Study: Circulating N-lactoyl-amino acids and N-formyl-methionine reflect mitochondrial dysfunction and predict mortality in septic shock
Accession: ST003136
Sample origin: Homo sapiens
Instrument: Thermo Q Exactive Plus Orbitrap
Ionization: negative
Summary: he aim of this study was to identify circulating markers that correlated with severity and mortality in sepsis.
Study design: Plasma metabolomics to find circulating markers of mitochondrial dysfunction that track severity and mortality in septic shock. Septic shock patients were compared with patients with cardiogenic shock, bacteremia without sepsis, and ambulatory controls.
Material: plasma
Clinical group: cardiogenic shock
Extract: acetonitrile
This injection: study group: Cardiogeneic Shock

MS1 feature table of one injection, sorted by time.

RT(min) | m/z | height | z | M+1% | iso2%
6.19 | 223.029 | 4.5e5 | - | - | -
6.19 | 966.960 | 2.8e5 | - | - | -
6.19 | 113.993 | 2.6e5 | - | - | -
6.19 | 123.956 | 1.3e5 | - | - | -
6.21 | 594.990 | 5.2e5 | - | - | -
6.21 | 657.499 | 5.0e5 | - | - | -
6.21 | 803.962 | 4.6e5 | - | - | -
6.21 | 534.017 | 3.6e5 | - | - | -
6.21 | 619.020 | 3.0e5 | - | - | -
6.21 | 587.476 | 2.0e5 | - | - | -
6.21 | 374.015 | 1.8e5 | - | - | -
6.21 | 955.989 | 1.7e5 | - | - | -
6.21 | 782.958 | 1.5e5 | - | - | -
6.23 | 961.047 | 7.7e5 | 1 | 26 | -
6.23 | 780.000 | 7.6e5 | - | - | -
6.23 | 70.340 | 7.1e5 | - | - | -
6.23 | 985.009 | 6.7e5 | - | - | -
6.23 | 729.976 | 4.7e5 | - | - | -
6.23 | 710.481 | 4.4e5 | - | - | -
6.23 | 751.483 | 4.2e5 | - | - | -
6.23 | 739.502 | 4.1e5 | - | - | -
6.23 | 616.497 | 4.1e5 | 2 | 52 | -
6.23 | 809.022 | 4.0e5 | - | - | -
6.23 | 792.483 | 3.8e5 | - | - | -
6.23 | 386.777 | 3.4e5 | - | - | -
6.23 | 920.046 | 3.1e5 | - | - | -
6.23 | 553.989 | 3.0e5 | - | - | -
6.23 | 606.971 | 2.9e5 | - | - | -
6.23 | 944.007 | 2.5e5 | - | - | -
6.23 | 838.043 | 2.4e5 | - | - | -
6.23 | 862.506 | 1.9e5 | - | - | -
6.23 | 770.977 | 1.9e5 | - | - | -
6.23 | 354.017 | 1.9e5 | - | - | -
6.23 | 942.998 | 1.6e5 | - | - | -
6.23 | 117.259 | 1.5e5 | - | - | -
6.23 | 722.462 | 1.4e5 | - | - | -
6.23 | 126.017 | 1.3e5 | - | - | -
6.25 | 680.958 | 7.8e5 | - | - | -
6.25 | 142.996 | 7.7e5 | - | - | -
6.25 | 778.993 | 6.5e5 | - | - | -
6.25 | 450.980 | 6.1e5 | - | - | -
6.25 | 832.984 | 5.6e5 | 2 | 51 | -
6.25 | 698.501 | 5.5e5 | - | - | -
6.25 | 850.024 | 5.2e5 | - | - | -
6.25 | 721.959 | 4.9e5 | - | - | -
6.25 | 860.996 | 4.6e5 | - | - | -
6.25 | 862.004 | 4.3e5 | - | - | -
6.25 | 873.986 | 4.2e5 | - | - | -
6.25 | 768.022 | 4.1e5 | - | - | -
6.25 | 647.973 | 3.8e5 | - | - | -
6.25 | 575.495 | 3.7e5 | - | - | -
6.25 | 885.964 | 3.6e5 | - | - | -
6.25 | 76.258 | 3.5e5 | - | - | -
6.25 | 635.992 | 3.5e5 | 2 | 86 | -
6.25 | 897.947 | 3.4e5 | - | - | -
6.25 | 914.987 | 3.4e5 | - | - | -
6.25 | 79.452 | 3.4e5 | - | - | -
6.25 | 780.504 | 3.4e5 | - | - | -
6.25 | 598.955 | 3.4e5 | - | - | -
6.25 | 545.973 | 3.2e5 | - | - | -
6.25 | 967.968 | 3.2e5 | - | - | -
6.25 | 73.002 | 2.9e5 | - | - | -
6.25 | 155.033 | 2.8e5 | - | - | -
6.25 | 884.957 | 2.8e5 | - | - | -
6.25 | 676.993 | 2.6e5 | - | - | -
6.25 | 108.007 | 2.6e5 | - | - | -
6.25 | 639.956 | 2.6e5 | - | - | -
6.25 | 96.759 | 2.5e5 | - | - | -
6.25 | 616.020 | 2.2e5 | - | - | -
6.25 | 891.026 | 2.0e5 | - | - | -
6.25 | 328.000 | 1.9e5 | - | - | -
6.25 | 701.024 | 1.9e5 | - | - | -
6.25 | 292.004 | 1.9e5 | - | - | -
6.25 | 82.114 | 1.8e5 | - | - | -
6.25 | 141.935 | 1.6e5 | - | - | -
6.25 | 938.948 | 1.6e5 | - | - | -
6.25 | 91.226 | 1.2e5 | - | - | -
6.25 | 70.451 | 1.0e5 | - | - | -
6.27 | 565.969 | 2.7e5 | - | - | -
6.27 | 763.463 | 2.4e5 | 2 | 56 | -
6.27 | 802.954 | 2.1e5 | - | - | -
6.27 | 329.988 | 1.9e5 | - | - | -
6.27 | 124.006 | 1.6e5 | - | - | -
6.29 | 745.051 | 3.7e5 | - | - | -
6.29 | 81.991 | 3.3e5 | - | - | -
6.29 | 123.026 | 1.2e5 | - | - | -
6.30 | 119.035 | 7.4e5 | - | - | -
6.30 | 71.014 | 5.9e5 | - | - | -
6.30 | 621.037 | 5.6e5 | - | - | -
6.30 | 118.041 | 5.0e5 | - | - | -
6.30 | 143.035 | 4.9e5 | - | - | -
6.30 | 687.009 | 4.2e5 | - | - | -
6.30 | 286.974 | 3.6e5 | - | - | -
6.30 | 74.024 | 3.5e5 | - | - | -
6.30 | 357.030 | 3.2e5 | - | - | -
6.30 | 128.035 | 2.9e5 | - | - | -
6.30 | 703.040 | 2.1e5 | - | - | -
6.30 | 113.036 | 1.9e5 | - | - | -
6.30 | 97.030 | 1.4e5 | - | - | -
6.30 | 238.094 | 1.2e5 | - | - | -
6.32 | 671.077 | 7.2e5 | 1 | 60 | 37
6.32 | 693.059 | 6.7e5 | 1 | 57 | 39
6.32 | 132.030 | 3.2e5 | - | - | -
6.32 | 457.031 | 2.8e5 | - | - | -
6.32 | 539.034 | 2.4e5 | - | - | -
6.32 | 395.056 | 2.2e5 | - | - | -
6.32 | 733.051 | 2.1e5 | - | - | -
6.32 | 164.978 | 2.1e5 | - | - | -
6.32 | 114.020 | 1.6e5 | - | - | -
6.32 | 212.066 | 1.5e5 | - | - | -
6.32 | 80.012 | 1.5e5 | - | - | -
6.32 | 173.057 | 1.4e5 | - | - | -
6.32 | 228.024 | 1.3e5 | - | - | -
6.32 | 158.939 | 1.2e5 | - | - | -
6.32 | 78.265 | 1.2e5 | - | - | -
6.32 | 253.032 | 1.2e5 | - | - | -
6.32 | 515.015 | 8.3e4 | - | - | -
6.34 | 351.009 | 2.5e5 | - | - | -
6.34 | 261.073 | 2.1e5 | - | - | -
6.34 | 431.023 | 1.8e5 | - | - | -
6.34 | 342.000 | 1.5e5 | - | - | -
6.34 | 247.094 | 7.5e4 | - | - | -
6.34 | 391.002 | 7.1e4 | - | - | -
6.34 | 152.047 | 7.0e4 | - | - | -
6.34 | 174.041 | 5.3e4 | - | - | -
6.34 | 175.061 | 3.6e4 | - | - | -
6.36 | 147.030 | 4.9e5 | - | - | -
6.36 | 135.027 | 2.3e5 | - | - | -
6.36 | 201.026 | 2.0e5 | - | - | -
6.36 | 91.030 | 1.5e5 | - | - | -
6.36 | 203.068 | 8.7e4 | - | - | -
6.36 | 240.001 | 5.4e4 | - | - | -
6.38 | 389.127 | 2.1e5 | - | - | -
6.38 | 396.115 | 1.2e5 | - | - | -
6.38 | 96.969 | 6.3e4 | - | - | -
6.40 | 100.986 | 6.3e5 | - | - | -
6.40 | 114.933 | 1.2e5 | - | - | -
6.40 | 80.917 | 8.3e4 | - | - | -
6.40 | 78.919 | 7.8e4 | - | - | -
6.40 | 134.919 | 7.1e4 | - | - | -
6.40 | 127.948 | 6.9e4 | - | - | -
6.40 | 126.905 | 6.6e4 | - | - | -
6.40 | 216.922 | 4.9e4 | - | - | -
6.40 | 84.991 | 4.7e4 | - | - | -
6.40 | 139.026 | 4.4e4 | - | - | -
6.40 | 176.984 | 3.8e4 | - | - | -
6.42 | 255.048 | 1.4e5 | - | - | -
6.42 | 144.976 | 9.0e4 | - | - | -
6.44 | 233.078 | 7.3e5 | 1 | 10 | -
6.44 | 215.068 | 6.1e5 | 1 | 8 | -
6.44 | 101.025 | 4.2e5 | 1 | 4 | -
6.44 | 204.971 | 3.9e5 | - | - | -
6.44 | 105.038 | 2.9e5 | - | - | -
6.44 | 255.060 | 2.3e5 | - | - | -
6.44 | 352.946 | 1.4e5 | - | - | -
6.44 | 285.990 | 1.2e5 | - | - | -
6.44 | 182.989 | 9.8e4 | - | - | -
6.44 | 335.139 | 9.1e4 | - | - | -
6.44 | 277.042 | 9.0e4 | - | - | -
6.44 | 435.153 | 8.7e4 | - | - | -
6.44 | 352.146 | 8.1e4 | - | - | -
6.44 | 188.940 | 6.3e4 | - | - | -
6.44 | 499.219 | 5.9e4 | - | - | -
6.44 | 114.980 | 5.7e4 | - | - | -
6.44 | 474.941 | 5.0e4 | - | - | -
6.44 | 359.045 | 4.8e4 | - | - | -
6.44 | 310.935 | 4.7e4 | - | - | -
6.44 | 162.960 | 4.5e4 | - | - | -
6.44 | 556.945 | 4.0e4 | - | - | -
6.44 | 540.914 | 4.0e4 | - | - | -
6.44 | 344.959 | 3.8e4 | - | - | -
6.44 | 98.949 | 3.6e4 | - | - | -
6.44 | 77.016 | 3.3e4 | - | - | -
6.47 | 92.035 | 7.6e5 | - | - | -
6.47 | 172.958 | 6.3e5 | - | - | -
6.47 | 416.145 | 3.8e5 | - | - | -
6.47 | 229.094 | 2.3e5 | - | - | -
6.47 | 508.219 | 1.4e5 | - | - | -
6.47 | 270.943 | 1.2e5 | - | - | -
6.47 | 434.949 | 1.1e5 | - | - | -
6.47 | 171.041 | 9.7e4 | - | - | -
6.47 | 196.995 | 9.3e4 | - | - | -
6.47 | 262.956 | 8.5e4 | - | - | -
6.47 | 220.945 | 6.4e4 | - | - | -
6.47 | 141.036 | 5.4e4 | - | - | -
6.47 | 415.142 | 5.1e4 | - | - | -
6.47 | 101.981 | 5.0e4 | - | - | -
6.47 | 384.951 | 3.9e4 | - | - | -
6.47 | 302.948 | 3.6e4 | - | - | -
6.47 | 184.073 | 3.3e4 | - | - | -
6.49 | 194.906 | 4.3e5 | - | - | -
6.49 | 166.013 | 9.7e4 | - | - | -
6.49 | 146.025 | 7.1e4 | - | - | -
6.49 | 232.979 | 4.9e4 | - | - | -
6.49 | 183.016 | 4.8e4 | - | - | -
6.49 | 157.994 | 4.6e4 | - | - | -
6.49 | 174.955 | 4.5e4 | - | - | -
6.49 | 126.031 | 3.9e4 | - | - | -
6.49 | 165.006 | 3.5e4 | - | - | -
6.51 | 116.929 | 6.8e5 | - | - | -
